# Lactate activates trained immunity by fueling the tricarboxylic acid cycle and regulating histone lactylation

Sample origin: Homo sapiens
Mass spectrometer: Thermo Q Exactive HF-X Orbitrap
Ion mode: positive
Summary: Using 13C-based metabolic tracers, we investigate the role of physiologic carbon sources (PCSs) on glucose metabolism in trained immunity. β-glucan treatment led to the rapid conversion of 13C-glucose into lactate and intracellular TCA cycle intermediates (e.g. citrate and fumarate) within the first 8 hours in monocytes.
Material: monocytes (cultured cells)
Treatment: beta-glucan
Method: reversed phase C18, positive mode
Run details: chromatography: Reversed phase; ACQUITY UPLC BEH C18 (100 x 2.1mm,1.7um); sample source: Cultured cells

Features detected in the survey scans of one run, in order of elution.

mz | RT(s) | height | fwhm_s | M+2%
213.1847 | 617 | 1.4e5 | 7 | -
171.1379 | 617 | 1.1e5 | 60 | -
185.1535 | 617 | 1.0e5 | 8 | -
253.2159 | 617 | 9.3e4 | 9 | -
225.1847 | 617 | 9.2e4 | 7 | -
239.2003 | 617 | 8.8e4 | 8 | -
354.3360 | 617 | 6.8e4 | 8 | -
267.2315 | 617 | 3.9e4 | 14 | -
241.2159 | 617 | 3.5e4 | 73 | -
282.2036 | 617 | 3.3e4 | 19 | -
341.2354 | 618 | 3.3e5 | 5 | -
278.2448 | 618 | 3.2e5 | 7 | -
343.1930 | 618 | 2.5e5 | 5 | -
299.2938 | 618 | 2.4e5 | 7 | -
210.1099 | 618 | 1.6e5 | 7 | -
256.0398 | 618 | 1.5e5 | 8 | -
227.2003 | 618 | 1.2e5 | 8 | -
266.1721 | 618 | 1.1e5 | 9 | -
204.9815 | 618 | 7.7e4 | 8 | -
211.0939 | 618 | 3.0e4 | 70 | -
199.1328 | 618 | 2.9e4 | 71 | -
251.0846 | 618 | 2.2e4 | 47 | -
211.2055 | 618 | 1.9e4 | 52 | -
338.7626 | 620 | 2.4e5 | 5 | -
344.3486 | 620 | 2.1e5 | 5 | -
337.9168 | 620 | 2.1e5 | 7 | -
381.3828 | 620 | 1.5e5 | 10 | -
240.1567 | 620 | 1.0e5 | 58 | -
253.2521 | 620 | 9.0e4 | 8 | -
318.9565 | 620 | 5.5e4 | 65 | -
224.1255 | 620 | 4.4e4 | 62 | -
256.1751 | 620 | 4.1e4 | 62 | -
280.1878 | 620 | 3.6e4 | 44 | -
332.9357 | 620 | 3.6e4 | 32 | -
197.0784 | 620 | 3.4e4 | 59 | -
174.9616 | 620 | 3.3e4 | 14 | -
213.1484 | 620 | 3.1e4 | 35 | -
230.2476 | 620 | 2.5e4 | 75 | -
338.3504 | 622 | 2.8e5 | 7 | -
338.3595 | 622 | 1.6e5 | 7 | -
398.3731 | 622 | 1.3e5 | 7 | -
394.2605 | 622 | 1.1e5 | 5 | -
338.3778 | 622 | 7.7e4 | 9 | -
239.1250 | 622 | 6.0e4 | 63 | -
272.9511 | 622 | 5.9e4 | 33 | -
160.9531 | 622 | 5.7e4 | 83 | -
223.1175 | 622 | 3.2e4 | 59 | -
241.1404 | 622 | 3.1e4 | 52 | -
158.1175 | 622 | 3.1e4 | 61 | -
225.1485 | 622 | 3.0e4 | 44 | -
212.1644 | 622 | 2.6e4 | 52 | -
284.1697 | 622 | 2.6e4 | 47 | -
183.1743 | 622 | 2.4e4 | 59 | -
160.9644 | 622 | 2.1e4 | 72 | -
223.1306 | 622 | 2.0e4 | 54 | -
364.3199 | 623 | 1.3e5 | 5 | -
289.2520 | 623 | 8.3e4 | 5 | -
156.0505 | 623 | 2.8e4 | 56 | -
167.0700 | 623 | 2.3e4 | 19 | -
180.1018 | 623 | 2.0e4 | 59 | -
205.9876 | 625 | 3.0e5 | 80 | -
175.9852 | 625 | 2.6e5 | 50 | -
209.0516 | 625 | 2.5e5 | 80 | -
331.2164 | 625 | 2.3e5 | 63 | -
186.1488 | 625 | 2.2e5 | 62 | -
158.0964 | 625 | 2.0e5 | 97 | -
163.0389 | 625 | 2.0e5 | 63 | -
207.1590 | 625 | 2.0e5 | 80 | -
245.0504 | 625 | 1.9e5 | 80 | -
173.9848 | 625 | 1.9e5 | 50 | -
327.3365 | 625 | 1.9e5 | 39 | -
191.9962 | 625 | 1.6e5 | 47 | -
340.3551 | 625 | 1.5e5 | 11 | -
324.2164 | 625 | 1.5e5 | 41 | -
217.1433 | 625 | 1.4e5 | 65 | -
170.1175 | 625 | 1.3e5 | 71 | -
364.3564 | 625 | 1.3e5 | 5 | -
234.0581 | 625 | 1.3e5 | 63 | -
164.9845 | 625 | 1.3e5 | 64 | -
159.9822 | 625 | 1.1e5 | 64 | -
261.1304 | 625 | 1.1e5 | 71 | -
166.9849 | 625 | 1.1e5 | 62 | -
177.9806 | 625 | 1.1e5 | 50 | -
176.0216 | 625 | 1.0e5 | 45 | -
383.3300 | 625 | 1.0e5 | 14 | -
297.2782 | 625 | 9.8e4 | 7 | -
279.2678 | 625 | 9.3e4 | 7 | -
199.1305 | 625 | 9.1e4 | 50 | -
218.9971 | 625 | 9.0e4 | 62 | -
194.1176 | 625 | 8.7e4 | 63 | -
300.2011 | 625 | 8.7e4 | 74 | -
304.9409 | 625 | 8.1e4 | 62 | -
202.1437 | 625 | 7.5e4 | 62 | -
215.0243 | 625 | 7.1e4 | 47 | -
222.0270 | 625 | 7.1e4 | 45 | -
350.9464 | 625 | 6.5e4 | 62 | -
186.9810 | 625 | 5.8e4 | 63 | -
258.2060 | 625 | 5.6e4 | 71 | -
168.9841 | 625 | 5.6e4 | 49 | -
172.0281 | 625 | 5.6e4 | 61 | -
168.9805 | 625 | 4.7e4 | 53 | -
178.0170 | 625 | 4.3e4 | 44 | -
369.3514 | 625 | 4.2e4 | 63 | -
231.0349 | 625 | 4.0e4 | 76 | -
201.1485 | 625 | 4.0e4 | 63 | -
282.2878 | 625 | 3.9e4 | 53 | -
192.9794 | 625 | 3.8e4 | 80 | -
163.0130 | 625 | 3.6e4 | 61 | -
281.0479 | 625 | 3.5e4 | 61 | -
156.1019 | 625 | 3.2e4 | 71 | -
275.2577 | 625 | 3.2e4 | 38 | -
159.9692 | 625 | 3.1e4 | 60 | -
252.2166 | 625 | 3.1e4 | 61 | -
364.9619 | 625 | 3.1e4 | 75 | -
330.3361 | 625 | 2.9e4 | 54 | -
214.9880 | 625 | 2.8e4 | 45 | -
151.0753 | 625 | 2.4e4 | 73 | -
178.1074 | 625 | 2.4e4 | 59 | -
246.2424 | 625 | 2.4e4 | 75 | -
291.1851 | 625 | 2.4e4 | 44 | -
200.9724 | 625 | 2.3e4 | 60 | -
188.0768 | 625 | 2.2e4 | 60 | -
219.0473 | 625 | 2.2e4 | 49 | -
155.0702 | 625 | 2.2e4 | 43 | -
290.2686 | 625 | 2.1e4 | 45 | -
172.1695 | 625 | 2.1e4 | 44 | -
255.1559 | 625 | 2.0e4 | 59 | -
193.9937 | 625 | 2.0e4 | 44 | -
183.0628 | 625 | 2.0e4 | 44 | -
152.1070 | 625 | 2.0e4 | 47 | -
266.2555 | 625 | 2.0e4 | 13 | -
243.1952 | 625 | 2.0e4 | 51 | -
234.1698 | 625 | 1.9e4 | 47 | -
230.8897 | 625 | 1.9e4 | 44 | -
246.0500 | 625 | 1.9e4 | 60 | -
227.1254 | 625 | 1.8e4 | 49 | -
200.0893 | 625 | 1.8e4 | 42 | -
241.1799 | 625 | 1.6e4 | 44 | -
155.1066 | 627 | 5.8e4 | 45 | -
213.9990 | 627 | 5.0e4 | 61 | -
355.2151 | 627 | 4.5e4 | 13 | -
351.2288 | 627 | 4.4e4 | 49 | -
157.0859 | 627 | 1.9e4 | 53 | -
285.2782 | 629 | 1.1e5 | 7 | -
213.1096 | 631 | 1.7e4 | 38 | -
337.2736 | 633 | 1.1e5 | 11 | -
399.3462 | 633 | 3.2e4 | 9 | -
171.0628 | 633 | 2.5e4 | 44 | -
367.3353 | 634 | 1.7e5 | 13 | -
325.3208 | 634 | 4.1e4 | 37 | -
253.1405 | 634 | 2.9e4 | 62 | -
282.2695 | 634 | 2.2e4 | 42 | -
269.2835 | 636 | 3.2e4 | 11 | -
224.1280 | 636 | 2.8e4 | 54 | -
366.2313 | 638 | 2.2e4 | 21 | -
383.2892 | 642 | 2.2e5 | 7 | -
165.0910 | 642 | 1.1e5 | 7 | -
279.0644 | 642 | 2.4e4 | 45 | -
167.0699 | 642 | 2.4e4 | 11 | -
210.0550 | 642 | 1.7e4 | 55 | -
349.2134 | 644 | 4.6e4 | 8 | -
215.1641 | 644 | 2.1e4 | 59 | -
325.3097 | 644 | 1.8e4 | 9 | -
299.2941 | 645 | 5.4e4 | 8 | -
281.2836 | 645 | 5.0e4 | 6 | -
187.1328 | 645 | 2.9e4 | 74 | -
293.1507 | 645 | 2.7e4 | 57 | -
381.3146 | 647 | 3.4e4 | 8 | -
192.9722 | 647 | 3.3e4 | 77 | -
167.0703 | 647 | 2.4e4 | 22 | -
303.2287 | 647 | 2.4e4 | 26 | -
197.0808 | 647 | 2.3e4 | 33 | -
157.0472 | 647 | 2.0e4 | 40 | -
187.0577 | 647 | 1.9e4 | 49 | -
255.1198 | 647 | 1.7e4 | 36 | -
173.0784 | 649 | 1.2e5 | 62 | -
277.0687 | 649 | 9.3e4 | 45 | -
385.2732 | 649 | 8.3e4 | 9 | -
215.1252 | 649 | 4.2e4 | 70 | -
282.2713 | 649 | 3.6e4 | 32 | -
245.0992 | 649 | 3.5e4 | 49 | -
290.9617 | 649 | 3.3e4 | 61 | -
169.0858 | 649 | 2.2e4 | 18 | -
235.2055 | 649 | 2.2e4 | 9 | -
159.0998 | 649 | 2.1e4 | 76 | -
247.0140 | 649 | 2.0e4 | 43 | -
163.1229 | 649 | 1.9e4 | 53 | -
306.8941 | 649 | 1.7e4 | 22 | -
166.0863 | 649 | 1.6e4 | 39 | -
191.9720 | 651 | 2.9e5 | 62 | -
150.1125 | 651 | 2.6e5 | 70 | -
172.0944 | 651 | 2.1e5 | 49 | -
217.1045 | 651 | 1.6e5 | 62 | -
226.9514 | 651 | 1.2e5 | 15 | -
296.2191 | 651 | 9.5e4 | 68 | -
367.3355 | 651 | 9.4e4 | 8 | -
225.1095 | 651 | 5.7e4 | 65 | -
157.0835 | 651 | 5.3e4 | 61 | -
253.9458 | 651 | 5.0e4 | 19 | -
178.1120 | 651 | 4.9e4 | 81 | -
